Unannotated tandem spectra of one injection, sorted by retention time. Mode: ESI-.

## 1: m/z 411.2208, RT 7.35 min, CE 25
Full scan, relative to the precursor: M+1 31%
|Peak m/z|Height|
|:---|:---|
|411.2205|999|
|116.9277|162|
|115.9196|45|
|99.9248|38|
|301.2150|33|

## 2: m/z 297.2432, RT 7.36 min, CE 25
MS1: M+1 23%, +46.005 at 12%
|Peak m/z|Height|
|:---|:---|
|297.2433|999|
|111.9274|35|

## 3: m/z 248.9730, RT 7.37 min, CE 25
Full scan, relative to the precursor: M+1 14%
|Peak m/z|Height|
|:---|:---|
|248.9729|999|
|112.9846|24|
|154.9730|5|

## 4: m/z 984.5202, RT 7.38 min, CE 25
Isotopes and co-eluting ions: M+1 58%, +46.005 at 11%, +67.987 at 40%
|Peak m/z|Height|
|:---|:---|
|112.9846|999|
|301.2314|117|
|180.9721|58|
|678.2471|47|
|645.6361|41|

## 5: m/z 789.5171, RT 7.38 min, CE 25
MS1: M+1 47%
|Peak m/z|Height|
|:---|:---|
|789.5181|999|
|253.2171|420|
|327.2325|397|
|328.2362|361|
|279.2322|247|
|254.2198|233|
|284.2466|228|
|283.2424|195|
|301.2341|184|
|277.2166|145|

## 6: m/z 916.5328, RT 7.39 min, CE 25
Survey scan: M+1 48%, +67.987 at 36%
|Peak m/z|Height|
|:---|:---|
|112.9846|999|
|301.2321|82|
|858.5161|55|

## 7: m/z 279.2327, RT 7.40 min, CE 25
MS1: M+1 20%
|Peak m/z|Height|
|:---|:---|
|279.2327|999|
|110.9523|13|

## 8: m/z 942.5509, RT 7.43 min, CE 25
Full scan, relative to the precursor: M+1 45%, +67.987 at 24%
|Peak m/z|Height|
|:---|:---|
|112.9847|999|
|857.5222|516|
|858.5186|337|
|227.1645|180|
|301.2269|149|
|856.7474|97|
|210.0329|93|
|147.8376|73|

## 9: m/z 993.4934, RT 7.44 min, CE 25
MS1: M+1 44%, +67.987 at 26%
|Peak m/z|Height|
|:---|:---|
|857.5184|999|
|303.2329|119|
|553.2791|105|
|241.0124|99|
|255.2331|73|
|391.2264|59|

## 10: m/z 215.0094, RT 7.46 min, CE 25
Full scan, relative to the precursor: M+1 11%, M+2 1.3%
|Peak m/z|Height|
|:---|:---|
|215.0094|999|
|215.1282|10|
|215.0588|8|
|215.0481|5|

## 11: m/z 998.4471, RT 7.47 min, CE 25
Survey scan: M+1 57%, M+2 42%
|Peak m/z|Height|
|:---|:---|
|666.2133|999|
|381.9770|963|
|351.9651|599|
|952.4407|359|
|906.4343|343|
|998.4410|319|
|714.2087|281|
|620.2084|248|
|668.2056|164|
|261.9335|156|

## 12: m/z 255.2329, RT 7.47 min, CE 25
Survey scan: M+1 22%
|Peak m/z|Height|
|:---|:---|
|255.2327|999|
|110.9484|22|

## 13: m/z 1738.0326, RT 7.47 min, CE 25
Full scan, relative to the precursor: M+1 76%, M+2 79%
|Peak m/z|Height|
|:---|:---|
|857.5189|999|
|303.2330|141|
|255.2330|137|
|241.0111|123|
|553.2789|82|
|391.2248|69|
|301.2101|65|
|152.9947|65|

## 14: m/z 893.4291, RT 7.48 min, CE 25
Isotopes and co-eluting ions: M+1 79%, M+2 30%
|Peak m/z|Height|
|:---|:---|
|875.4149|999|
|227.0205|614|
|549.1883|567|
|857.3976|408|
|301.2108|389|
|255.2344|295|
|475.1528|294|
|502.1791|280|
|553.3521|279|
|327.2322|258|

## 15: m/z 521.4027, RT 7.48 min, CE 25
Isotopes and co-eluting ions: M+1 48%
|Peak m/z|Height|
|:---|:---|
|521.4030|999|
|130.8341|22|
|168.0680|22|
|213.5194|20|

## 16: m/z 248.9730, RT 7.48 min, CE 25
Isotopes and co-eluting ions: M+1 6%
|Peak m/z|Height|
|:---|:---|
|248.9730|999|
|99.9246|6|

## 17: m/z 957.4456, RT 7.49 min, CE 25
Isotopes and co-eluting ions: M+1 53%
|Peak m/z|Height|
|:---|:---|
|957.4398|999|
|939.4266|331|
|778.3851|261|
|301.2338|236|
|921.4244|209|
|180.8994|129|
|306.9295|116|
|475.1565|114|
|324.9433|109|
|637.2136|106|

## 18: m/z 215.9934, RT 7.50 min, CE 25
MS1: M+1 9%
|Peak m/z|Height|
|:---|:---|
|215.9932|999|
|144.0081|21|

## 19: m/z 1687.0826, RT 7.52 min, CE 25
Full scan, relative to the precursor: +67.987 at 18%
|Peak m/z|Height|
|:---|:---|
|857.5192|999|
|303.2328|142|
|255.2323|125|
|241.0119|101|
|553.2774|77|
|391.2267|65|

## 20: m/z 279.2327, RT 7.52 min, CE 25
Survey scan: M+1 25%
|Peak m/z|Height|
|:---|:---|
|279.2329|999|
|231.3779|15|

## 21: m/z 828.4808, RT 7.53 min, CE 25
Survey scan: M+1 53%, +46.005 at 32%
|Peak m/z|Height|
|:---|:---|
|327.2329|999|
|760.4933|839|
|253.2170|613|
|283.2425|317|
|828.4831|282|
|450.2598|157|
|255.2317|121|
|768.5403|100|
|518.2508|83|
|152.9948|74|

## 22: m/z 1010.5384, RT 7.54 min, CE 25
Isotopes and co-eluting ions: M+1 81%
|Peak m/z|Height|
|:---|:---|
|112.9846|999|
|226.8196|166|
|301.2080|93|
|721.1738|86|
|980.1861|85|
|180.9705|79|
|301.2401|77|
|84.9100|69|
|406.1384|67|
|427.8040|64|

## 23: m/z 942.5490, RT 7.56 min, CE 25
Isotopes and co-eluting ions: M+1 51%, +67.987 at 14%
|Peak m/z|Height|
|:---|:---|
|112.9847|999|

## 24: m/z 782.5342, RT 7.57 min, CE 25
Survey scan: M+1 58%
|Peak m/z|Height|
|:---|:---|
|319.2283|999|
|782.5389|875|
|283.2651|577|
|695.4683|354|
|255.2322|352|
|391.2238|260|
|226.7371|205|
|303.2337|193|
|301.2380|154|
|110.9482|133|

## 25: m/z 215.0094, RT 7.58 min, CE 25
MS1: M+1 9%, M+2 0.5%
|Peak m/z|Height|
|:---|:---|
|215.0094|999|
|215.1277|10|
|215.0582|9|
|215.0486|6|
|214.9607|5|

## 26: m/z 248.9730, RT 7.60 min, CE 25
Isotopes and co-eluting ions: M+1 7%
|Peak m/z|Height|
|:---|:---|
|248.9730|999|
|249.0360|11|
|249.0214|5|

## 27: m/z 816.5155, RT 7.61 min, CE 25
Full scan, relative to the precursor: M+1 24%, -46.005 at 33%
|Peak m/z|Height|
|:---|:---|
|816.5205|999|
|327.2317|733|
|281.2470|427|
|283.2419|265|
|301.2419|255|
|303.2328|225|
|301.2021|214|
|756.5182|185|
|328.2336|184|
|293.2140|182|

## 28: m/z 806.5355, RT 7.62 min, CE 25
|Peak m/z|Height|
|:---|:---|
|255.2328|999|
|719.4664|690|
|391.2257|685|
|152.9950|430|
|409.2364|276|
|327.2330|185|
|78.9579|154|
|463.2258|72|

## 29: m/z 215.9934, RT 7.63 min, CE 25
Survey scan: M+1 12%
|Peak m/z|Height|
|:---|:---|
|215.9929|999|
|144.0081|20|

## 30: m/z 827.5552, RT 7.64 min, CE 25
|Peak m/z|Height|
|:---|:---|
|767.5356|999|
|304.2368|776|
|303.2332|524|
|305.2407|517|
|253.2179|259|
|279.2335|191|
|254.2208|189|
|301.2339|135|
|255.2250|130|
|306.2423|127|

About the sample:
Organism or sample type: Mus musculus
Acquired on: Thermo Q Exactive Plus Orbitrap
This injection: genotype: wild type; material: liver; treatment: 24 h fasting, no NAC; method: negative mode, reversed phase C18; chromatography: Reversed phase; ACQUITY UPLC CSH C18 (100 x 2.1mm,1.7um)
Title: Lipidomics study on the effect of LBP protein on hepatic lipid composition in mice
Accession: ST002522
